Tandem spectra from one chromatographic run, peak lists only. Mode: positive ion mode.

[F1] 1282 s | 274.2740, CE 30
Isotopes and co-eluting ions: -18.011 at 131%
274.2739 100
214.2370 15
168.0105 13
165.1080 13
82.9844 17

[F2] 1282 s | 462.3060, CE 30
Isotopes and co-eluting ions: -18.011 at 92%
444.3070 38
301.3013 37
291.9451 38
182.2369 44
106.8476 42
102.1278 49
88.1120 100

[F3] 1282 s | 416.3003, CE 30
355.9647 29
286.9432 31
170.1166 30
162.0219 36
162.0043 28
102.1272 75
88.1120 100
63.0919 29
50.9282 27

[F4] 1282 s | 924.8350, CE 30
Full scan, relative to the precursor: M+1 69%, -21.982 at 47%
302.6053 95
125.0059 100

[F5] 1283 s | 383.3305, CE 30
383.3298 100
276.7869 19
226.2370 16
88.1118 32
52.0742 18

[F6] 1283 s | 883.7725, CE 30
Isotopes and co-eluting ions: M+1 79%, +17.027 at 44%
883.7721 100
628.3544 9
370.7959 8
235.1823 9

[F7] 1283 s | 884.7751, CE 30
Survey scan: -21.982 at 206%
884.7717 100
647.4550 16
152.7686 15
118.7720 14

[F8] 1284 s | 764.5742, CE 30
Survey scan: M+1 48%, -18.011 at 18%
122.5290 2
102.1275 100

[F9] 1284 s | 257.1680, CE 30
257.1670 100
175.0902 15
107.9093 10
107.0375 10
50.0328 10

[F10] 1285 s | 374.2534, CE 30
235.7055 25
179.3881 24
125.4745 24
102.1273 58
91.1544 24
88.1122 100
83.6642 26
54.9974 26

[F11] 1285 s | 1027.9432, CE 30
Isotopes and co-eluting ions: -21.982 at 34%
605.0759 100
312.0274 97

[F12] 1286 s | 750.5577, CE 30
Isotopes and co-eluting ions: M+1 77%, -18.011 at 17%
589.4831 3
220.8594 3
122.9319 2
88.1119 100

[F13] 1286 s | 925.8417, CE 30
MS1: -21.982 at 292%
796.2183 95
99.7595 100

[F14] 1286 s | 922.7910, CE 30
622.5811 52
621.5756 74
620.5659 88
619.5603 47
609.5540 29
608.5611 100
607.5566 78
606.5568 67
605.5440 30
569.9009 24
462.8281 26
109.1012 43

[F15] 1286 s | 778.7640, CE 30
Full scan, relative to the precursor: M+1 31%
778.7739 100
522.5219 27
494.4935 24
311.2945 24
283.2625 54
117.8673 18
116.1437 72

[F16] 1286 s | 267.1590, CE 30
241.2589 29
120.0032 31
103.1310 67
102.1278 100

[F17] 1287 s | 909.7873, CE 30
909.7815 100
621.5737 53
537.3138 45
311.6679 39

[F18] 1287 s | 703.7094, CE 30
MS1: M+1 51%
207.9416 41
133.0863 100
110.9141 35
89.0593 85

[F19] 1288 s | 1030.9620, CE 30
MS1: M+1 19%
396.2690 88
237.9057 99
173.8262 100

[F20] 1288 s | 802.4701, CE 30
416.4700 83
308.8069 80
184.0733 100
122.1083 74

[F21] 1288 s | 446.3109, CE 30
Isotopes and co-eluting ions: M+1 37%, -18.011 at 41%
177.2304 32
172.8231 32
102.1278 54
88.1120 100
77.0480 32

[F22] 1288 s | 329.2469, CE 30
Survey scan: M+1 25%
178.8592 15
118.1439 13
102.1275 100
88.1119 29

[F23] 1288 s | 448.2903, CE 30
319.2918 44
202.1844 40
102.1275 71
97.9151 34
88.1121 100

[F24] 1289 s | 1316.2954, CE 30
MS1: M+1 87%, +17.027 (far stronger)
1106.4049 20
582.5144 22
539.7315 25
397.8750 21
370.3559 56
369.3480 100
196.9977 18
161.1319 33

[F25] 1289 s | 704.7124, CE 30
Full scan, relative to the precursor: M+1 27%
564.0665 94
228.3138 93
220.4158 80
164.3808 93
133.0867 100
120.8569 89
95.4392 93
87.6859 81

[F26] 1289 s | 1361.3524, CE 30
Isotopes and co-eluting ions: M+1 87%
891.7594 100
561.9634 77
303.4470 81

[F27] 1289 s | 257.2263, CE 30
257.2253 100
233.0270 76

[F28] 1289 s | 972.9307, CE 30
659.5911 13
537.1192 12
252.3116 10
102.1275 100

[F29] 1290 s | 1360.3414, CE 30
287.7875 100
220.3291 75
171.9037 78

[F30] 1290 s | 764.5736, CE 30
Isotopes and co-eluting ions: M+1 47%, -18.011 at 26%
757.6833 2
102.1275 100

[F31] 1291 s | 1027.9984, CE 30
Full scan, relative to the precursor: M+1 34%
686.7012 100
383.8014 70
369.3530 72
137.1723 72

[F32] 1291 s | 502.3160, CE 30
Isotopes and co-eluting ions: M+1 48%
117.0856 11
102.1278 23
98.8423 11
92.1931 12
88.1119 100
54.8052 11

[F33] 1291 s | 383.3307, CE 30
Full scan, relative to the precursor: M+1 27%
383.3304 100
272.8029 12
130.8387 13
95.0852 15
91.9271 13
81.9529 12

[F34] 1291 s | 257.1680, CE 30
257.1675 100
175.0907 11
101.1055 8
98.9111 8

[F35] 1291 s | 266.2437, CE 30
181.0869 9
178.8024 11
102.1275 100
83.4705 10
60.6086 8

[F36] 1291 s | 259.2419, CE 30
241.1511 83
142.9100 93
84.1710 78
80.7039 86
79.1804 100
54.2161 91

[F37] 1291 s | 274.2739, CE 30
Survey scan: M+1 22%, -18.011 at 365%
274.2737 100
153.2357 11
141.4993 13
55.4879 12
50.4917 11

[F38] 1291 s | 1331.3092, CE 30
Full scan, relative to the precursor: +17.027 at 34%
1054.1196 100
428.7182 100
300.1435 89

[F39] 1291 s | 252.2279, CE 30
190.4851 5
190.4633 5
158.0132 5
102.1276 100
88.1120 17

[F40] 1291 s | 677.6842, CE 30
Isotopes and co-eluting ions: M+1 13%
358.1327 100
141.4722 71
131.6925 67

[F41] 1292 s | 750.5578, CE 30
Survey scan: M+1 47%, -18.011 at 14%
419.7393 2
261.1083 2
195.8769 2
88.1119 100

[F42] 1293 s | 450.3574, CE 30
397.0921 33
267.8198 32
147.1741 34
109.1382 32
100.8715 34
88.1120 100
60.0807 87

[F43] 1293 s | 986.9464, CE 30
940.8026 100
863.9938 91
661.0702 93
455.9979 81
194.0499 98
125.0002 85

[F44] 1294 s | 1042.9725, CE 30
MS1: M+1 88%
782.2193 100
205.1943 81
108.5316 91

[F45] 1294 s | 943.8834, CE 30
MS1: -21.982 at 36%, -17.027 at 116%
775.0759 2
659.6013 3
631.5662 100
603.5362 2
353.3058 5
279.2690 7
261.2577 3
149.1336 2
135.1170 5
123.1170 3
121.1012 5
111.1169 4
109.1005 8

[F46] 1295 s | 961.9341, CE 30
862.4702 16
647.5897 18
646.5833 15
634.5792 19
507.9676 18
382.2842 15
102.1275 100

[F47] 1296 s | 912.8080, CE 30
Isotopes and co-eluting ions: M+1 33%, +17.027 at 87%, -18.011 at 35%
912.7967 100
489.0298 49
457.4769 47
372.3621 60
134.0030 43
99.0421 45

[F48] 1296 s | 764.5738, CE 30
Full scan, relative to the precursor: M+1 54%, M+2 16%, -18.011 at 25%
747.2203 2
462.7362 2
163.4185 2
102.1275 100
93.7976 2

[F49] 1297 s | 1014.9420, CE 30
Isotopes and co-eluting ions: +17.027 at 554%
736.9826 82
677.8226 100
541.6369 94
167.8324 86

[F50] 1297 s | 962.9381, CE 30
781.9809 13
663.6218 100
662.6167 81
653.9669 15
605.5460 39
604.5403 63
313.2823 13
134.1597 12
109.1011 17

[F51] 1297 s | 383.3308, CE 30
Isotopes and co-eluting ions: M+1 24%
383.3307 100
273.8922 11
127.9646 13
64.0842 12

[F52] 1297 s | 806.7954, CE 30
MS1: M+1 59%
806.7949 100
615.8844 10
550.5535 23
540.3416 12
522.5270 15
364.4337 12
311.2953 41
283.2636 52
239.1799 10

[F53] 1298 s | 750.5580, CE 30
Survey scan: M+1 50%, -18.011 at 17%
444.8687 2
281.5087 2
115.8393 2
105.6421 2
104.2649 2
88.1119 100

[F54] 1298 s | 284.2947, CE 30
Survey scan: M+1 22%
284.2944 100
271.8706 11
139.4445 9
53.2095 11

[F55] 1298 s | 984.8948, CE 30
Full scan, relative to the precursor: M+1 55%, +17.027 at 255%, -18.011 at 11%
134.9785 90
117.6346 100

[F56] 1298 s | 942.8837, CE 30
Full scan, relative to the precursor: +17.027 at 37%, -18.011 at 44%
740.3814 94
450.1628 100
308.3477 88
284.7038 90
233.8410 92

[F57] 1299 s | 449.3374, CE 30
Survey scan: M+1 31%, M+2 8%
110.1401 22
59.0602 100
55.4801 19
51.6768 18

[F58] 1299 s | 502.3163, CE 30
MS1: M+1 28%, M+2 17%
126.1997 16
103.6331 15
103.6234 20
94.5487 15
88.1119 100
67.6505 19
66.8894 17
61.6150 18

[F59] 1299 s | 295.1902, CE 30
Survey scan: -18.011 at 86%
282.8147 100
213.8050 98
111.0528 83
93.8661 85

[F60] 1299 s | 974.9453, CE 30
945.9705 26
677.6466 37
675.6356 29
661.6006 100
660.6030 88
659.5941 39
633.5666 28
617.5422 30
616.5403 67
266.1585 26
109.1010 33
102.1278 73

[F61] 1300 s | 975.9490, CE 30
322.7242 72
137.1333 66
102.1275 100

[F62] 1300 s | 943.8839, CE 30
837.8981 88
810.6729 83
631.5677 100
205.0426 78

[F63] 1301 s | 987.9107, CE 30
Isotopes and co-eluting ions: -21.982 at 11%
674.6141 95
599.6849 100
330.8415 91
303.7228 86

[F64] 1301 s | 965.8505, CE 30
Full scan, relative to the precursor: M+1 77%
965.8510 100
639.5378 6
211.0637 4
200.0086 5

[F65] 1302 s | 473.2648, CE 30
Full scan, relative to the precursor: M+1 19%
247.8128 27
131.8340 27
88.1123 29
59.0604 100

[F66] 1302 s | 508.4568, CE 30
502.4154 30
497.9025 27
409.7032 26
323.2520 27
102.1279 36
88.1120 100

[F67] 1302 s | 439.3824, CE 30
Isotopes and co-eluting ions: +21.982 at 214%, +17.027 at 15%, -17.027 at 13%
343.2078 100
130.0250 84
129.8563 83
82.0562 94

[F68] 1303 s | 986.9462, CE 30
701.6493 20
687.6215 18
673.6125 100
659.6072 16
645.5847 20
631.5685 18
629.5522 24
615.5421 24
456.8059 15
261.2549 16
214.9352 17
123.1171 27
117.8908 15
109.1011 33

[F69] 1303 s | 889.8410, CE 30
605.5674 98
604.5359 100
603.5325 71
590.5270 54
533.8013 36
503.8015 37
95.0849 57

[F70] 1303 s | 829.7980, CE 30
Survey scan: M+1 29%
726.5032 30
570.5501 100
523.4696 43
169.0536 31
168.0259 28

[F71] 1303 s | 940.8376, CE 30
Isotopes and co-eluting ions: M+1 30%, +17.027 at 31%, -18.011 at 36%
940.8325 100
643.2643 13
401.0570 15
155.8613 14

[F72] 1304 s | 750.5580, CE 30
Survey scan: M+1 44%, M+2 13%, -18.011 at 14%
374.8298 2
350.8389 2
304.2103 2
159.9361 2
122.0423 2
88.1119 100

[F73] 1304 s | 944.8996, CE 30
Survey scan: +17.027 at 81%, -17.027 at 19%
930.7999 41
631.5690 100
602.5487 37
314.6358 35
163.2319 38

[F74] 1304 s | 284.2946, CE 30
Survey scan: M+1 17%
284.2950 100
195.2743 10
141.9750 9
74.7450 10
72.7444 9

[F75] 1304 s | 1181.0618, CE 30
958.1375 95
861.7432 84
349.2747 100
181.0400 84
145.9767 81

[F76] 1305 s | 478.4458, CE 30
88.1119 100

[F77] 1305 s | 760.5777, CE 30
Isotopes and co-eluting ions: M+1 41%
715.1406 38
184.0753 32
133.0865 100
122.1545 38
89.0597 77

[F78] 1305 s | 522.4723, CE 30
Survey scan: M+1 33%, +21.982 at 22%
508.7431 31
273.9517 32
102.1279 60
88.1119 100
88.0618 30

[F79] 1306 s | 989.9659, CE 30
951.0615 92
885.9847 87
725.3222 86
589.4670 80
244.1591 75
206.8439 100
113.0285 85

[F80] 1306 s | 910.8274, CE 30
910.8217 100
717.8406 7
609.5723 19
608.5724 25
607.5596 12
298.0685 7
264.2556 8
205.1898 7
144.0067 6

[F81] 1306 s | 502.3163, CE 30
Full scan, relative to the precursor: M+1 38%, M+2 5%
157.7891 16
152.2870 15
109.1230 14
95.9682 16
88.1118 100
54.5084 15
54.4080 13

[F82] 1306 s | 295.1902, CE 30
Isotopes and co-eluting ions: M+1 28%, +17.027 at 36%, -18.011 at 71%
151.4059 92
101.1569 100
67.0012 95
65.5460 95

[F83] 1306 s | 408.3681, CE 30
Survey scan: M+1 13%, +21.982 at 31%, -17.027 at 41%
167.1122 75
133.0864 100
117.1133 59
116.7747 70
92.7343 69
81.2383 76
62.0966 74
58.6745 72
53.7009 61

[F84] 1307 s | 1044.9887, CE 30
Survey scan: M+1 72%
709.3875 100
654.2108 95
590.5826 97
212.1586 92

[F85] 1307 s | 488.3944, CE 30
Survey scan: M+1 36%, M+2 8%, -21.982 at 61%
457.9484 48
230.2519 46
128.0063 53
88.1118 100

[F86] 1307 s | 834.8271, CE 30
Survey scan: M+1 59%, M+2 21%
834.8256 100
578.5858 20
550.5593 20
490.5949 8
474.7816 8
311.2943 49
283.2638 16
258.1584 8

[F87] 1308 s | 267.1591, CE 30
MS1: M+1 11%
262.4300 94
261.3363 85
217.0137 94
209.2906 85
102.3960 95
92.4406 86
61.3680 84
56.7316 100

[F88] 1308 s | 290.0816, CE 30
205.9887 100
187.9768 98
106.0864 51

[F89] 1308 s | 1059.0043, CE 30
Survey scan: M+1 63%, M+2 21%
699.4775 98
626.4217 100
329.8655 91
230.0697 92

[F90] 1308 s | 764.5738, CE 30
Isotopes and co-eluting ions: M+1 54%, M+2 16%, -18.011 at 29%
215.5683 2
176.2744 2
150.5600 2
102.1275 100

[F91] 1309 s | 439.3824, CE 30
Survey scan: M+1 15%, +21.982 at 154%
269.9483 95
133.9382 100
89.0601 90
58.9842 96

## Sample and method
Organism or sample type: Caenorhabditis elegans
MS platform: Thermo Orbitrap ID-X Tribrid
Study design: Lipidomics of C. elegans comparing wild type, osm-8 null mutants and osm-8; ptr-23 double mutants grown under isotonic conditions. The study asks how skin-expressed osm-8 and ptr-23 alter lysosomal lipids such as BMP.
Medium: NGM plates with OP50, 51 mM NaCl
Material: whole worms (day 1 adults)
Time: day 1 adult
Method: positive mode lipidomics, C18
Genotype: osm-8(dr170) mutant
Data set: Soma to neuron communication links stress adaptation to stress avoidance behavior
